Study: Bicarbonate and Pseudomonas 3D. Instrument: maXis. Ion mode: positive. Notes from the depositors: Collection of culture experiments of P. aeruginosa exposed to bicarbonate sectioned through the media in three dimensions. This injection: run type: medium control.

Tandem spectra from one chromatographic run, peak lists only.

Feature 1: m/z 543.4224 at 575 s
{81.0694, 0.11}, {108.0541, 0.12}, {111.1150, 0.12}, {124.0869, 0.12}, {195.1780, 0.12}, {261.1404, 0.12}, {263.1583, 0.12}, {307.1268, 0.11}, {308.2112, 0.14}, {331.2211, 0.14}, {352.2707, 0.14}, {455.4102, 0.11}, {501.2889, 0.13}, {503.3159, 0.11}, {505.2845, 0.12}, {527.4706, 0.16}, {541.3246, 0.14}, {543.4218, 1.00}

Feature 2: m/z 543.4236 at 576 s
{149.1384, 0.12}, {150.0769, 0.11}, {163.9343, 0.10}, {165.1110, 0.11}, {177.1235, 0.10}, {187.1503, 0.10}, {208.1439, 0.10}, {221.1189, 0.11}, {238.2266, 0.13}, {264.2651, 0.10}, {311.0684, 0.11}, {329.2411, 0.10}, {344.8260, 0.12}, {373.0692, 0.10}, {444.6904, 0.10}, {465.2654, 0.10}, {541.3423, 0.13}, {543.4210, 1.00}

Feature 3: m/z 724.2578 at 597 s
{101.0703, 0.21}, {134.0713, 0.05}, {184.0704, 0.20}, {279.1224, 0.05}, {326.2973, 0.05}, {332.2560, 0.06}, {335.2228, 0.09}, {413.2219, 0.05}, {419.1952, 0.05}, {455.2355, 0.05}, {605.5369, 0.06}, {669.1992, 0.07}, {683.2294, 1.00}, {684.2356, 0.48}, {685.2303, 0.41}, {686.2377, 0.15}, {722.4909, 0.05}, {724.2637, 0.06}

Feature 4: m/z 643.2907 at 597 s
{85.0638, 0.14}, {87.0442, 0.15}, {175.0739, 0.14}, {189.0969, 0.14}, {232.1209, 0.14}, {247.1694, 0.15}, {253.0732, 0.18}, {273.1471, 0.16}, {277.1367, 0.14}, {284.8167, 0.15}, {293.1799, 0.13}, {337.2786, 0.14}, {375.3237, 0.14}, {463.4106, 0.14}, {588.2363, 0.14}, {589.5098, 0.14}, {641.4103, 0.17}, {643.2909, 1.00}

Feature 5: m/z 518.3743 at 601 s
{83.0482, 0.35}, {95.1044, 0.39}, {111.0519, 0.33}, {117.0527, 0.41}, {128.1426, 0.37}, {135.1160, 0.35}, {178.0612, 0.33}, {270.3158, 0.40}, {276.2274, 0.31}, {305.1251, 0.31}, {349.2398, 0.35}, {361.1914, 0.67}, {362.1955, 1.00}, {382.3074, 0.35}, {427.1073, 0.33}, {469.3561, 0.38}, {503.4578, 0.31}, {516.4630, 0.30}

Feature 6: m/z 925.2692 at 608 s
{223.0625, 0.59}, {282.0516, 0.18}, {299.0583, 0.46}, {341.0144, 0.18}, {355.0702, 1.00}, {355.1188, 0.18}, {356.0684, 0.38}, {357.0659, 0.40}, {359.0325, 0.26}, {371.0999, 0.94}, {372.1046, 0.36}, {373.0995, 0.55}, {429.0892, 0.63}, {430.0923, 0.25}, {445.1218, 0.43}, {446.1269, 0.30}, {922.0110, 0.80}, {923.0187, 0.26}

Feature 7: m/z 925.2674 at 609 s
{150.0426, 0.12}, {223.0631, 0.18}, {281.0503, 0.15}, {299.0598, 0.22}, {355.0692, 1.00}, {356.0677, 0.31}, {357.0650, 0.28}, {359.0287, 0.25}, {371.1013, 0.87}, {372.1020, 0.38}, {373.0967, 0.17}, {429.0869, 0.49}, {430.0876, 0.21}, {431.0870, 0.21}, {445.1188, 0.22}, {446.1239, 0.25}, {922.0051, 0.54}, {923.0144, 0.20}

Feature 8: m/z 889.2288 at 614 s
{148.0648, 0.16}, {199.1690, 0.17}, {221.0818, 0.56}, {222.0863, 0.32}, {225.0463, 0.25}, {240.0993, 0.22}, {267.9973, 0.16}, {299.0601, 0.33}, {300.0674, 0.20}, {355.0713, 0.72}, {356.0674, 0.40}, {357.0705, 0.15}, {359.0274, 0.66}, {415.0334, 0.16}, {429.0873, 1.00}, {430.0886, 0.43}, {431.0843, 0.37}, {503.1142, 0.23}

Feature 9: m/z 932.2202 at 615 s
{225.0568, 0.09}, {281.0551, 0.09}, {299.0806, 0.11}, {355.0717, 0.12}, {356.0721, 0.22}, {357.0788, 0.15}, {358.0661, 0.12}, {359.0568, 0.12}, {371.1000, 0.10}, {372.1062, 0.10}, {373.0964, 0.13}, {374.1022, 0.24}, {431.0845, 0.18}, {433.0858, 0.17}, {929.2251, 1.00}, {929.4141, 0.09}, {930.2253, 0.93}, {932.2225, 0.47}

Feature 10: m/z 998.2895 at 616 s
{223.0655, 0.20}, {297.0846, 0.13}, {299.0647, 0.24}, {355.0707, 1.00}, {356.0713, 0.44}, {357.0675, 0.27}, {360.0328, 0.13}, {371.1000, 0.65}, {372.1056, 0.45}, {373.0931, 0.16}, {374.0944, 0.16}, {429.0877, 0.61}, {430.0856, 0.25}, {432.0930, 0.18}, {445.1172, 0.58}, {446.1239, 0.26}, {447.1131, 0.21}, {503.1039, 0.12}

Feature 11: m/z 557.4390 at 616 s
{101.0676, 0.15}, {107.0869, 0.17}, {123.1164, 0.14}, {136.0903, 0.15}, {205.1063, 0.13}, {217.1228, 0.14}, {221.1393, 0.16}, {223.0678, 0.13}, {223.1658, 0.15}, {234.1998, 0.16}, {338.2682, 0.14}, {387.2139, 0.14}, {388.3217, 0.18}, {431.3609, 0.13}, {500.2333, 0.13}, {555.3572, 0.15}, {555.3971, 0.13}, {557.4392, 1.00}

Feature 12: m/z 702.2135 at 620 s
{121.0018, 0.13}, {139.0749, 0.13}, {184.0732, 0.14}, {222.9583, 0.13}, {223.0689, 0.35}, {269.0040, 0.16}, {281.0496, 0.21}, {285.0142, 0.37}, {299.0582, 0.19}, {299.1871, 0.13}, {341.0184, 0.14}, {355.0682, 1.00}, {357.0641, 0.22}, {359.0281, 0.28}, {372.1054, 0.15}, {394.0483, 0.13}, {429.0909, 0.23}, {445.1173, 0.24}

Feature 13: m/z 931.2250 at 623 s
{223.0590, 0.18}, {299.0601, 0.18}, {355.0721, 0.27}, {356.0590, 0.18}, {357.0685, 0.35}, {358.0651, 0.30}, {359.0629, 0.20}, {371.1024, 0.45}, {372.1024, 0.30}, {373.1012, 0.48}, {374.1033, 0.19}, {430.0898, 0.17}, {431.0860, 0.38}, {432.0805, 0.31}, {447.1178, 0.38}, {449.1179, 0.21}, {929.2298, 1.00}, {931.2239, 0.92}

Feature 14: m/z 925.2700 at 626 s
{223.0629, 0.21}, {239.0984, 0.18}, {298.0854, 0.21}, {299.0596, 0.51}, {300.0599, 0.17}, {341.0149, 0.21}, {355.0705, 1.00}, {356.0720, 0.42}, {357.0666, 0.43}, {359.0281, 0.38}, {371.0999, 0.97}, {372.1003, 0.21}, {415.0388, 0.23}, {429.0867, 0.67}, {431.0890, 0.24}, {445.1200, 0.40}, {922.0101, 0.91}, {923.0129, 0.21}

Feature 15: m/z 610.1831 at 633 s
{117.0959, 0.14}, {147.0640, 0.16}, {147.1185, 0.13}, {149.0458, 0.22}, {167.0549, 0.17}, {187.1478, 0.13}, {221.0811, 0.16}, {266.9984, 0.18}, {281.0453, 0.16}, {285.0091, 0.23}, {299.0600, 0.19}, {300.0591, 0.24}, {327.9659, 0.15}, {343.0053, 0.14}, {355.0701, 1.00}, {356.0681, 0.37}, {357.0653, 0.27}, {536.5943, 0.15}

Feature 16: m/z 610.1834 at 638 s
{147.0658, 0.09}, {149.0439, 0.20}, {221.0834, 0.19}, {239.0939, 0.32}, {266.9999, 0.09}, {281.0498, 0.10}, {285.0091, 0.27}, {286.0074, 0.13}, {299.0622, 0.22}, {300.0621, 0.09}, {344.9719, 0.08}, {355.0692, 1.00}, {356.0706, 0.26}, {357.0662, 0.13}, {373.0758, 0.09}, {400.9854, 0.12}, {415.0389, 0.11}, {418.9949, 0.16}

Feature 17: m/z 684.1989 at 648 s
{166.0965, 0.13}, {167.0534, 0.13}, {221.0832, 0.25}, {225.0524, 0.13}, {242.1009, 0.14}, {285.0158, 0.29}, {300.0599, 0.13}, {333.2738, 0.14}, {341.0123, 0.26}, {355.0685, 1.00}, {357.1506, 0.14}, {359.0252, 0.46}, {360.0239, 0.20}, {361.0200, 0.19}, {366.7788, 0.14}, {429.0891, 0.30}, {430.0927, 0.23}, {551.2454, 0.13}

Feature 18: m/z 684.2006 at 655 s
{149.0433, 0.32}, {167.0549, 0.31}, {207.0294, 0.22}, {221.0827, 0.42}, {225.0460, 0.29}, {239.0949, 0.30}, {281.0437, 0.20}, {285.0120, 0.23}, {301.0574, 0.29}, {341.0147, 0.55}, {342.0139, 0.23}, {355.0670, 0.62}, {356.0698, 0.53}, {359.0261, 1.00}, {360.0349, 0.52}, {429.0858, 0.81}, {430.0854, 0.32}, {431.0788, 0.37}

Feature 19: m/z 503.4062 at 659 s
{79.0524, 0.40}, {107.0871, 0.58}, {121.1002, 0.36}, {123.0967, 0.38}, {149.0923, 0.47}, {203.1782, 0.36}, {233.1458, 0.40}, {239.0834, 0.36}, {241.0699, 0.50}, {290.2874, 0.38}, {325.2068, 0.40}, {329.2376, 0.38}, {457.4005, 0.37}, {493.3845, 0.44}, {501.3633, 0.53}, {501.4276, 0.53}, {501.4708, 0.37}, {503.4050, 1.00}

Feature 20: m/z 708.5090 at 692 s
{161.1361, 0.16}, {315.1969, 0.20}, {333.0273, 0.17}, {343.2212, 0.16}, {419.3081, 0.16}, {448.1161, 0.18}, {495.2642, 0.21}, {496.2718, 0.24}, {551.3234, 0.71}, {552.3362, 0.20}, {607.3854, 0.49}, {608.3834, 0.16}, {608.4387, 0.18}, {663.4513, 0.49}, {664.4543, 0.18}, {667.2325, 1.00}, {668.2422, 0.44}, {669.2358, 0.43}

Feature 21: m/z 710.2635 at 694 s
{279.1920, 0.09}, {333.0722, 0.11}, {383.0870, 0.10}, {401.1329, 0.09}, {463.2907, 0.09}, {607.3848, 0.14}, {651.2136, 0.09}, {651.3861, 0.10}, {653.2083, 0.13}, {663.4624, 0.12}, {664.4528, 0.11}, {667.2365, 1.00}, {668.2401, 0.45}, {669.2333, 0.61}, {670.2339, 0.10}, {687.2516, 0.10}, {708.2579, 0.19}, {710.2621, 0.18}

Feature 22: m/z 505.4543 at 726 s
{101.0792, 1.00}, {122.1039, 0.70}, {127.0966, 0.85}, {149.1389, 0.87}, {163.9959, 0.67}, {175.9567, 0.76}, {177.1267, 0.83}, {184.8899, 0.74}, {240.0656, 0.90}, {266.2764, 0.79}, {321.1520, 0.67}, {371.2642, 0.67}, {373.2124, 0.83}, {415.1935, 0.76}, {459.3575, 0.67}, {469.3749, 0.74}, {502.3557, 0.70}, {503.3456, 0.77}

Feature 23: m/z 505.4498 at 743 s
{101.0706, 0.80}, {116.0525, 0.73}, {137.0683, 0.83}, {142.9908, 0.76}, {184.8970, 0.81}, {217.0787, 0.63}, {227.1324, 0.65}, {245.2196, 0.63}, {256.2543, 0.72}, {256.3018, 0.65}, {311.1343, 0.70}, {320.1145, 0.65}, {370.2365, 0.63}, {437.3218, 0.60}, {447.3066, 0.98}, {461.3895, 0.62}, {502.4271, 0.61}, {503.3269, 1.00}

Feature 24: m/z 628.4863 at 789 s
{124.0860, 0.14}, {133.0837, 0.15}, {162.9968, 0.17}, {188.0790, 0.17}, {190.9221, 0.16}, {216.9243, 0.30}, {279.0133, 0.14}, {307.2348, 0.15}, {321.2051, 0.14}, {338.0901, 0.16}, {341.0681, 0.14}, {365.3431, 0.15}, {368.2211, 0.16}, {369.0646, 0.14}, {513.2737, 0.14}, {560.5015, 1.00}, {561.4998, 0.36}, {626.6713, 0.16}

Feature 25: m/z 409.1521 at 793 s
{148.9809, 0.22}, {207.0988, 0.16}, {227.0333, 0.22}, {228.0164, 0.25}, {229.0151, 0.47}, {231.0596, 0.16}, {245.0451, 0.18}, {246.0275, 0.13}, {254.1468, 0.14}, {264.2651, 0.27}, {268.0635, 1.00}, {268.8219, 0.15}, {269.0705, 0.19}, {270.0609, 0.78}, {273.1378, 0.13}, {309.0868, 0.28}, {311.0877, 0.20}, {351.1050, 0.22}

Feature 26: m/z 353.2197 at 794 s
{84.0695, 0.14}, {121.1222, 0.12}, {147.0860, 0.13}, {148.0848, 0.29}, {157.0626, 0.16}, {172.0853, 0.65}, {188.9875, 0.32}, {190.1373, 0.12}, {212.0107, 0.12}, {213.1101, 0.14}, {229.0369, 0.20}, {229.0726, 0.14}, {230.1398, 1.00}, {231.1683, 0.13}, {240.0097, 0.22}, {253.0151, 0.13}, {255.1223, 0.13}, {270.0583, 0.29}
